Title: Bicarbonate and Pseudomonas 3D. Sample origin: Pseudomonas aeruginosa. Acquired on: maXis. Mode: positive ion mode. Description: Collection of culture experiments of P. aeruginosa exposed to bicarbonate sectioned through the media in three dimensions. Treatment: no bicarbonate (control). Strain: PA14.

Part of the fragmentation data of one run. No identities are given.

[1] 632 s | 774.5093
(774.5153 999)
(184.0759 390)
(772.5022 315)
(714.4807 175)
(185.0720 166)
(662.4000 162)
(132.0709 155)
(290.1651 149)
(356.1390 143)
(366.2481 143)
(103.0509 141)
(380.2184 141)
(527.1530 138)
(164.9310 132)
(261.1553 132)
(770.1923 130)
(175.1085 128)
(89.0580 126)
(333.1501 126)
(270.1483 124)
(307.2726 124)
(382.0461 121)

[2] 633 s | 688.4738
(251.0912 999)
(269.1000 848)
(688.4713 579)
(233.0827 451)
(631.4109 402)
(325.1661 354)
(579.3082 310)
(686.4556 291)
(270.1032 222)
(571.3981 203)
(628.4418 186)
(519.2912 182)
(223.0918 169)
(187.0689 168)
(188.0764 168)
(549.4772 151)
(205.0835 149)
(403.3502 143)
(577.3567 142)
(314.1325 122)
(326.1671 120)
(403.3981 117)

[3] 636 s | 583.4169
(225.0726 999)
(179.0691 590)
(207.0641 452)
(197.0799 301)
(161.0616 238)
(151.0731 199)
(226.0795 180)
(281.1255 175)
(79.0476 172)
(581.4277 153)
(264.2654 150)
(566.6167 141)
(581.3629 127)
(209.0682 126)
(99.0821 121)
(227.0804 119)
(378.3520 119)
(199.1222 117)
(326.3266 116)
(283.2783 112)
(276.1639 110)
(284.3130 109)

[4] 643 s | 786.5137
(786.5159 999)
(184.0705 324)
(726.4847 175)
(346.1696 120)
(725.5314 106)
(728.5226 104)
(617.5020 101)
(353.1562 100)
(631.3468 83)
(133.0852 79)
(161.0612 79)
(253.0686 79)
(420.2397 79)
(743.1724 79)
(314.1971 74)
(773.9111 74)
(364.1742 72)
(402.2267 72)
(111.0568 71)
(639.6047 71)
(645.5203 71)
(415.1417 70)

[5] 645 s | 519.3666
(519.3683 999)
(480.5131 413)
(517.4216 328)
(407.2422 272)
(481.5214 202)
(124.0850 195)
(288.2009 186)
(256.2155 171)
(79.0529 162)
(147.0888 162)
(473.3910 162)
(160.8111 159)
(351.2303 159)
(473.4249 157)
(206.1181 153)
(139.0834 150)
(295.1124 148)
(408.3119 148)
(461.4246 148)
(509.9658 148)
(97.0997 146)
(98.0676 146)

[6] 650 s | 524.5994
(522.5983 999)
(524.5948 132)
(270.3148 78)
(481.5235 57)
(522.7104 44)
(480.5137 40)
(284.2976 32)
(341.1977 31)
(85.0981 28)
(482.5167 27)
(125.1356 27)
(283.1124 25)
(254.2911 24)
(106.0800 23)
(464.5234 23)
(121.0971 23)
(522.8782 23)
(244.0976 22)
(518.6063 22)
(520.2043 22)
(213.2384 21)
(261.1852 21)

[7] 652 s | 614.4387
(614.4379 999)
(502.3137 386)
(503.3134 135)
(261.1650 119)
(260.1861 99)
(457.4117 97)
(265.2639 86)
(197.0717 85)
(156.0673 82)
(191.1067 82)
(316.1126 75)
(431.3631 74)
(612.4676 72)
(169.1237 71)
(219.0885 71)
(417.3512 71)
(189.0950 69)
(124.0854 68)
(239.0957 68)
(285.1251 68)
(521.3911 68)
(289.1976 67)

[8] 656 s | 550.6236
(550.6221 999)
(264.2658 950)
(252.2696 346)
(282.2838 344)
(265.2692 297)
(497.2771 235)
(334.1864 206)
(278.2847 197)
(298.3551 155)
(363.1649 148)
(137.0956 146)
(153.1629 144)
(534.6143 144)
(489.3017 142)
(505.4958 142)
(516.5226 138)
(111.0774 136)
(353.1888 136)
(405.3610 136)
(100.1058 134)
(256.2824 134)
(286.2971 131)

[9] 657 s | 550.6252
(264.2676 999)
(550.6198 765)
(497.2708 316)
(179.0975 172)
(265.2767 167)
(252.2740 149)
(363.1757 144)
(498.2731 143)
(504.5132 130)
(101.0640 122)
(363.2450 122)
(282.2762 120)
(291.2596 112)
(319.1768 109)
(214.1441 104)
(313.3406 104)
(205.1531 102)
(251.1910 102)
(447.3113 102)
(464.5256 102)
(251.0681 101)
(354.3778 101)

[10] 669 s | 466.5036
(466.4992 999)
(242.2477 129)
(113.1298 124)
(101.0718 90)
(100.0762 87)
(256.2688 87)
(456.4224 80)
(240.2736 75)
(137.0610 73)
(261.2522 67)
(205.2021 63)
(269.1310 63)
(271.2417 63)
(135.0392 62)
(137.1006 62)
(226.2641 62)
(228.2208 62)
(310.3086 61)
(418.3433 61)
(189.0953 60)
(433.4057 60)
(184.8848 59)

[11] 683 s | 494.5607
(494.5631 999)
(254.2620 100)
(256.2608 83)
(313.3139 76)
(271.2843 62)
(270.2749 54)
(158.9741 53)
(242.2475 50)
(333.9149 49)
(111.0442 46)
(178.1867 46)
(418.9615 44)
(359.3655 44)
(243.2533 42)
(324.8456 42)
(88.0778 42)
(101.0761 42)
(131.0656 42)
(268.3019 41)
(414.3239 41)
(457.4252 41)
(453.3657 40)

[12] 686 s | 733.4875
(733.4871 999)
(264.2679 141)
(621.3608 130)
(260.1623 129)
(184.0748 114)
(673.4661 111)
(592.5417 108)
(264.3116 107)
(261.0691 97)
(274.1483 95)
(297.1536 95)
(271.0305 92)
(369.2088 92)
(341.3128 89)
(349.2392 88)
(347.2139 86)
(353.1566 85)
(185.0778 84)
(280.0884 84)
(137.0874 81)
(376.7986 81)
(730.5231 81)
